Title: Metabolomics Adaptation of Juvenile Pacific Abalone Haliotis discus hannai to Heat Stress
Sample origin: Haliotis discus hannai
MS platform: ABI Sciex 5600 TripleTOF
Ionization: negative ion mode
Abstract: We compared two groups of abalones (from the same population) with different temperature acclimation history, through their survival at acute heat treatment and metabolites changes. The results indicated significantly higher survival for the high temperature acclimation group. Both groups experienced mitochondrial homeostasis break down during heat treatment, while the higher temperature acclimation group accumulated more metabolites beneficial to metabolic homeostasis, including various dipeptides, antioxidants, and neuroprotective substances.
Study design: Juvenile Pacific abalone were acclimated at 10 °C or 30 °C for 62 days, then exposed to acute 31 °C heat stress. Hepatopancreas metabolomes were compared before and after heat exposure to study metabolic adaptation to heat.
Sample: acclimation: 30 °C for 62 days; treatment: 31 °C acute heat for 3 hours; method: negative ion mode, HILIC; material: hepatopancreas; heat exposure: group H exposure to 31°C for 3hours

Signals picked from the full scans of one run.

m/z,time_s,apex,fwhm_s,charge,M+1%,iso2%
198.043,253,1.2e4,8,1,11,33
1112.788,253,1.0e4,3,1,50,-
102.061,253,1.0e4,5,1,6,-
410.271,253,6.0e3,4,1,20,-
763.511,253,5.2e3,5,1,35,13
219.092,253,4.9e3,3,-,-,-
997.685,253,4.8e3,5,1,44,13
881.599,253,3.4e3,6,1,29,-
646.422,253,3.1e3,5,-,-,-
101.029,253,3.1e3,4,-,-,-
577.339,253,1.8e3,3,1,32,-
75.012,253,1.8e3,7,-,-,-
486.283,253,1.8e3,4,-,-,-
1115.762,253,1.7e3,5,1,31,-
257.163,254,5.3e3,8,-,-,-
511.376,254,4.5e3,9,-,-,-
317.151,254,3.7e3,3,-,-,-
147.052,254,3.5e3,5,1,14,-
444.233,254,3.4e3,4,-,-,-
185.022,254,1.9e3,3,-,-,-
401.225,254,1.6e3,3,-,-,-
290.111,255,4.8e3,4,1,16,-
146.053,255,4.6e3,3,-,-,-
301.146,255,2.0e3,5,-,-,-
214.155,255,1.6e3,56,-,-,-
178.081,255,6.6e3,7,-,-,-
295.165,255,3.2e3,8,-,-,-
529.335,255,2.8e3,6,1,27,-
116.077,256,4.3e3,7,-,-,-
346.179,256,2.8e3,3,1,26,-
582.453,257,8.6e3,3,1,36,6
179.065,257,5.3e3,4,-,-,-
272.112,257,3.3e3,3,-,-,-
227.152,257,2.8e3,9,-,-,-
129.695,257,2.4e3,3,-,-,-
512.381,257,1.7e3,7,-,-,-
344.271,257,1.5e3,3,-,-,-
288.092,257,4.8e3,5,-,-,-
316.166,257,3.4e3,3,-,-,-
158.090,257,1.8e3,9,-,-,-
225.172,258,6.6e3,15,-,-,-
384.269,258,4.6e3,8,-,-,-
243.173,258,2.5e3,3,-,-,-
213.135,258,1.9e3,11,-,-,-
302.187,258,1.6e3,4,-,-,-
146.089,258,9.2e3,3,-,-,-
88.045,258,7.0e3,3,-,-,-
385.181,258,6.6e3,4,1,15,-
451.351,258,5.2e3,7,1,31,7
304.114,258,2.7e3,3,-,-,-
235.084,258,2.2e3,5,-,-,-
448.252,259,3.1e3,5,-,-,-
437.234,259,3.0e3,3,-,-,-
357.127,259,2.0e3,3,-,-,-
487.330,260,1.1e4,8,1,32,31
419.145,260,5.4e3,6,1,17,27
403.204,260,2.0e3,5,1,19,-
221.007,260,1.6e3,4,-,-,-
175.001,260,5.5e3,20,-,-,-
343.241,260,2.4e3,12,1,23,-
374.103,261,3.8e3,3,-,-,-
78.962,261,2.1e3,3,-,-,-
899.356,261,1.5e3,3,1,40,-
381.169,261,1.5e3,4,-,-,-
136.013,262,5.6e3,4,-,-,-
160.070,262,4.4e3,4,-,-,-
471.245,262,2.5e3,4,-,-,-
512.299,262,1.9e3,5,-,-,-
293.150,263,5.4e3,3,1,15,-
430.216,263,3.4e3,3,-,-,-
647.413,263,2.6e3,4,1,30,-
375.010,263,2.2e3,11,-,-,-
173.021,263,1.9e3,13,-,-,-
356.146,263,1.9e3,4,-,-,-
329.128,263,1.5e3,4,-,-,-
416.155,263,6.2e3,4,1,19,8
359.032,263,1.5e3,18,-,-,-
148.050,264,1.0e4,4,1,18,-
306.047,264,1.7e3,4,-,-,-
138.026,264,1.5e3,14,-,-,-
369.151,265,1.2e4,4,1,26,9
449.180,265,1.0e4,4,1,16,5
119.040,265,8.3e3,4,1,4,-
280.117,265,4.4e3,4,-,-,-
408.151,265,3.7e3,2,-,-,-
144.037,265,3.5e3,7,-,-,-
365.137,265,3.2e3,6,1,21,-
259.025,265,3.0e3,6,-,-,-
239.140,265,2.8e3,4,-,-,-
191.029,265,2.6e3,9,-,-,-
344.082,265,2.6e3,4,-,-,-
448.183,265,2.5e3,3,-,-,-
161.017,265,1.9e3,8,-,-,-
300.024,265,1.5e3,4,-,-,-
122.981,265,1.5e4,6,-,-,-
214.040,265,1.0e4,4,1,10,-
435.140,265,3.3e3,3,-,-,-
305.033,265,2.5e3,4,-,-,-
378.116,265,2.0e3,4,-,-,-
152.009,265,1.5e3,10,-,-,-
302.022,265,1.5e3,4,-,-,-
345.114,266,3.3e3,6,-,-,-
270.078,266,2.9e3,6,-,-,-
178.045,266,2.8e3,4,-,-,-
341.162,266,2.3e3,3,-,-,-
172.070,266,2.3e3,5,-,-,-
296.106,267,6.5e3,4,-,-,-
787.370,267,2.5e3,3,1,40,-
362.059,267,2.3e3,3,-,-,-
452.211,267,1.6e3,4,-,-,-
244.142,267,1.5e3,6,-,-,-
221.007,267,1.5e3,3,-,-,-
258.159,268,1.6e4,3,1,15,-
643.257,268,1.2e4,3,1,25,5
266.095,268,3.3e3,4,-,-,-
363.158,268,2.5e3,3,-,-,-
479.257,268,1.6e3,5,1,27,-
457.289,268,1.6e3,3,-,-,-
136.046,268,1.0e4,4,1,11,-
154.058,268,6.5e3,4,-,-,-
196.070,268,6.1e3,3,-,-,-
142.058,268,4.6e3,3,-,-,-
152.078,268,4.1e3,3,-,-,-
294.045,268,4.0e3,4,1,14,-
179.065,268,3.2e3,12,-,-,-
122.030,268,2.0e3,4,-,-,-
121.035,268,1.8e3,11,-,-,-
293.191,268,1.7e3,11,-,-,-
146.052,269,2.9e3,4,-,-,-
166.026,269,2.0e3,10,-,-,-
165.027,269,1.9e3,4,-,-,-
252.031,269,1.6e3,4,-,-,-
173.101,270,9.5e3,2,-,-,-
394.203,270,3.4e3,3,1,24,-
381.170,270,2.3e3,2,-,-,-
576.374,270,2.1e3,4,1,32,-
326.119,270,2.1e3,4,-,-,-
261.122,270,2.1e3,2,-,-,-
367.123,270,1.8e3,5,-,-,-
128.041,270,5.7e3,4,-,-,-
195.148,271,1.7e3,2,-,-,-
615.271,271,1.7e3,4,-,-,-
432.267,272,3.4e3,7,1,27,6
221.072,272,3.0e3,5,-,-,-
429.157,272,3.0e3,6,1,23,-
96.024,272,2.8e3,6,-,-,-
165.013,272,2.8e3,5,-,-,-
185.021,272,1.7e3,3,-,-,-
549.208,272,1.6e3,5,-,-,-
634.402,272,1.6e3,6,1,48,-
226.050,273,3.3e3,6,-,-,-
431.200,273,1.9e3,3,-,-,-
76.973,273,1.8e3,20,-,-,-
748.333,273,1.3e4,4,1,48,15
746.323,274,2.3e3,3,1,35,-
244.143,274,2.1e3,4,-,-,-
240.067,275,4.7e3,3,-,-,-
783.303,275,4.3e3,3,1,38,-
144.073,275,2.7e3,6,-,-,-
193.134,275,2.2e3,2,-,-,-
320.162,275,2.0e3,4,-,-,-
150.002,275,1.8e3,22,-,-,-
219.089,275,2.8e3,3,-,-,-
576.373,276,1.2e4,3,1,27,-
345.114,276,1.2e4,3,-,-,-
545.156,276,2.9e3,3,-,-,-
464.130,276,2.0e3,3,-,-,-
491.181,276,2.0e3,4,-,-,-
225.057,276,1.7e3,3,-,-,-
282.011,277,6.2e3,4,-,-,-
266.030,277,3.0e3,6,-,-,-
416.187,277,2.1e3,3,-,-,-
347.006,278,3.7e3,6,-,-,-
266.033,278,2.9e3,10,-,-,-
896.122,278,1.8e3,3,-,-,-
541.208,278,1.7e3,3,-,-,-
773.099,278,1.6e3,3,-,-,-
495.273,278,1.0e4,4,-,-,-
412.005,278,5.3e3,8,-,-,-
331.030,278,3.5e3,4,-,-,-
370.253,278,3.5e3,3,-,-,-
1021.145,278,2.9e3,8,-,-,-
1146.171,278,2.1e3,7,-,-,-
521.058,279,7.1e3,8,-,-,-
247.004,279,4.4e3,3,-,-,-
537.029,279,3.6e3,5,-,-,-
523.056,279,1.7e3,3,-,-,-
382.182,279,8.1e3,5,1,27,-
137.993,279,5.1e3,8,-,-,-
787.078,279,2.1e3,6,-,-,-
1128.183,280,1.4e4,4,1,23,-
113.948,280,8.6e3,6,-,-,-
80.968,280,8.1e3,6,-,-,-
94.985,280,5.7e3,4,-,-,-
628.092,280,5.7e3,4,-,-,-
248.268,280,3.0e3,4,-,-,-
497.528,280,2.6e3,4,-,-,-
912.092,280,1.6e3,4,-,-,-
272.020,280,1.6e3,11,-,-,-
897.128,280,1.6e3,6,1,68,-
503.070,281,1.4e4,4,-,-,-
123.635,281,1.2e4,5,-,-,-
154.025,281,1.1e4,2,-,-,-
812.135,281,1.1e4,3,2,126,-
63.965,281,2.7e3,4,-,-,-
79.720,281,2.2e3,6,-,-,-
1011.145,281,1.5e3,4,-,-,-
522.066,281,1.5e3,6,-,-,-
771.103,281,4.6e3,8,-,-,-
662.050,281,3.1e3,6,-,-,-
152.009,281,2.0e3,18,-,-,-
912.101,281,1.6e3,5,-,-,-
1037.118,281,1.6e3,6,-,-,-
1022.141,281,1.6e3,6,-,-,-
646.077,282,3.6e3,8,-,-,-
896.134,282,3.4e3,4,-,-,-
185.031,283,8.5e3,2,-,-,-
467.246,283,2.1e3,6,-,-,-
273.013,283,2.0e3,8,-,-,-
304.086,283,1.3e4,12,-,-,-
481.260,283,1.1e4,5,1,20,-
356.236,283,1.0e4,4,1,16,-
382.186,283,8.0e3,14,1,19,-
256.062,283,4.9e3,4,-,-,-
432.188,283,4.6e3,3,-,-,-
396.025,283,4.4e3,4,1,21,-
342.219,283,3.0e3,7,-,-,-
102.060,283,2.9e3,3,-,-,-
496.280,283,2.5e3,14,-,-,-
286.989,283,2.5e3,6,-,-,-
604.338,283,2.3e3,3,-,-,-
211.049,283,2.0e3,3,-,-,-
166.025,283,1.5e3,7,-,-,-
212.069,284,1.1e4,3,-,-,-
163.069,284,1.1e4,11,1,9,-
181.037,284,1.1e4,3,-,-,-
146.052,284,1.0e4,2,-,-,-
218.022,284,7.5e3,3,-,-,-
558.094,284,4.1e3,3,-,-,-
572.340,284,2.1e3,8,-,-,-
601.248,284,1.9e3,6,-,-,-
371.257,284,1.9e3,18,-,-,-
559.011,284,1.8e3,7,-,-,-
203.033,284,1.7e3,8,-,-,-
122.981,284,1.3e4,11,-,-,-
464.130,284,3.4e3,11,-,-,-
229.156,284,2.7e3,11,-,-,-
433.170,284,2.7e3,3,-,-,-
306.102,284,2.5e3,3,-,-,-
546.344,284,2.4e3,4,-,-,-
217.013,285,1.4e4,12,-,-,-
449.167,285,1.3e4,3,1,16,7
369.137,285,8.4e3,5,-,-,-
282.099,285,6.7e3,3,-,-,-
300.091,285,4.1e3,6,-,-,-
721.456,285,4.0e3,5,1,39,11
193.080,285,3.4e3,5,-,-,-
144.073,285,3.2e3,15,-,-,-
237.099,285,2.6e3,3,-,-,-
130.093,285,2.5e3,10,-,-,-
543.032,285,1.5e3,7,1,39,40
201.035,286,9.6e3,14,1,20,-
206.059,286,6.9e3,3,1,18,-
596.434,286,3.6e3,3,1,28,-
616.328,286,3.6e3,4,-,-,-
324.146,286,3.0e3,3,-,-,-
235.157,286,2.7e3,3,-,-,-
175.000,286,2.4e3,15,-,-,-
387.144,286,2.0e3,3,-,-,-
327.109,286,1.9e3,4,-,-,-
150.001,286,1.8e3,14,-,-,-
288.135,286,1.1e4,3,-,-,-
149.052,286,8.5e3,11,-,-,-
246.050,286,5.7e3,5,-,-,-
491.179,286,5.2e3,9,1,33,-
535.162,286,3.6e3,4,1,24,-
426.124,286,2.5e3,3,-,-,-
562.220,286,2.1e3,3,-,-,-
576.373,287,1.6e4,13,1,31,-
312.102,287,7.7e3,4,-,-,-
494.291,287,5.5e3,11,-,-,-
750.350,287,5.3e3,5,1,51,15
210.099,287,2.9e3,4,-,-,-
199.979,287,2.8e3,4,-,-,-
364.109,287,2.5e3,10,-,-,-
651.265,287,1.7e3,6,-,-,-
337.111,287,1.7e3,6,-,-,-
286.992,287,1.6e3,6,-,-,-
429.159,287,1.6e3,8,-,-,-
191.029,287,1.6e3,12,-,-,-
244.142,288,1.1e4,3,-,-,-
153.074,288,3.1e3,3,-,-,-
101.065,288,2.2e3,8,-,-,-
427.148,288,2.1e3,9,-,-,-
582.417,288,1.6e3,3,-,-,-
707.438,288,1.5e3,3,-,-,-
171.147,288,1.5e3,46,-,-,-
218.018,288,1.4e3,7,-,-,-
173.102,288,5.7e3,4,-,-,-
283.044,288,2.4e3,9,-,-,-
546.226,288,2.2e3,3,-,-,-
767.316,288,1.5e3,5,1,47,-
280.977,289,1.1e4,48,-,-,-
808.348,289,5.1e3,5,1,46,17
293.084,289,4.7e3,5,-,-,-
373.191,289,4.1e3,2,-,-,-
783.301,289,3.3e3,3,1,35,-
746.324,289,3.2e3,3,1,25,-
521.144,289,2.7e3,3,-,-,-
411.151,289,1.8e3,5,-,-,-
492.144,289,1.8e3,5,-,-,-
804.323,289,1.6e3,11,-,-,-
578.375,289,1.6e3,13,-,-,-
105.024,290,3.8e3,7,-,-,-
808.342,290,3.3e3,3,1,71,27
502.197,290,2.6e3,3,-,-,-
430.252,290,2.5e3,3,-,-,-
365.109,290,1.8e3,10,-,-,-
470.167,290,1.7e3,4,-,-,-
254.048,290,1.6e3,4,-,-,-
553.189,290,1.5e3,4,-,-,-
407.262,290,1.5e3,5,1,34,-
237.103,290,6.5e3,3,-,-,-
375.125,290,5.0e3,3,-,-,-
223.093,290,4.9e3,5,1,25,-
247.105,290,3.3e3,6,-,-,-
206.021,290,2.5e3,5,-,-,-
594.347,290,2.4e3,5,1,36,-
438.165,290,1.7e3,3,-,-,-
119.040,291,1.6e4,4,-,-,-
215.043,291,1.5e4,9,1,7,-
547.197,291,1.4e4,4,1,21,9
113.029,291,1.4e4,5,-,-,-
469.327,291,9.4e3,3,1,28,-
239.088,291,8.9e3,4,-,-,-
370.253,291,7.9e3,14,-,-,-
242.063,291,7.8e3,7,-,-,-
177.049,291,6.4e3,9,-,-,-
282.091,291,5.6e3,3,-,-,-
143.041,291,5.3e3,5,-,-,-
182.041,291,5.2e3,11,-,-,-
359.137,291,4.9e3,3,-,-,-
101.028,291,4.0e3,9,-,-,-
71.017,291,3.8e3,4,-,-,-
131.041,291,3.3e3,3,-,-,-
139.032,291,3.3e3,11,-,-,-
85.033,291,3.3e3,7,-,-,-
467.093,291,3.2e3,10,-,-,-
271.143,291,3.1e3,8,-,-,-
238.061,291,2.8e3,3,-,-,-
487.330,291,2.6e3,13,-,-,-
376.140,291,2.1e3,5,-,-,-
305.089,291,2.0e3,11,-,-,-
87.012,291,1.8e3,6,-,-,-
412.160,291,1.7e3,3,-,-,-
250.157,291,1.7e3,9,-,-,-
311.184,291,1.7e3,5,-,-,-
155.005,291,1.6e3,8,-,-,-
476.133,291,1.5e3,4,-,-,-
800.291,291,1.5e3,5,1,48,-
294.135,292,1.4e4,3,-,-,-
284.058,292,9.4e3,5,1,13,-
446.155,292,8.6e3,3,1,21,-
196.071,292,4.1e3,6,1,16,-
274.156,292,2.6e3,3,-,-,-
272.060,292,2.3e3,3,-,-,-
662.280,292,2.2e3,3,-,-,-
302.069,292,2.1e3,5,-,-,-
389.223,292,1.8e3,3,-,-,-
573.236,292,1.8e3,11,-,-,-
288.133,292,1.6e3,3,-,-,-
293.190,292,1.5e3,13,-,-,-
541.326,292,1.5e3,4,-,-,-
512.181,292,9.5e3,3,1,24,-
209.077,292,8.5e3,4,1,10,-
586.233,292,2.8e3,5,1,41,-
441.293,292,2.4e3,3,1,25,-
430.217,293,4.3e3,3,-,-,-
292.118,293,3.5e3,4,-,-,-
432.267,293,2.3e3,11,-,-,-
327.245,293,1.8e3,12,-,-,-
386.250,293,1.8e3,13,1,38,-
405.134,293,1.6e3,3,-,-,-
198.053,294,3.9e3,2,-,-,-
277.118,294,3.7e3,5,-,-,-
386.246,294,2.1e3,11,1,33,-
532.209,294,1.8e3,6,-,-,-
307.098,294,1.7e3,7,-,-,-
160.069,294,1.5e3,4,-,-,-
406.220,294,1.5e3,2,-,-,-
227.213,294,1.5e3,39,-,-,-
455.309,295,3.4e3,5,1,30,-
308.176,295,2.9e3,3,-,-,-
285.196,295,2.6e3,19,-,-,-
220.093,295,2.6e3,3,-,-,-
185.102,295,2.0e3,3,-,-,-
250.106,295,1.8e3,4,-,-,-
449.226,295,5.2e3,3,1,25,-
252.078,295,1.6e3,4,-,-,-
253.143,295,1.5e3,4,-,-,-
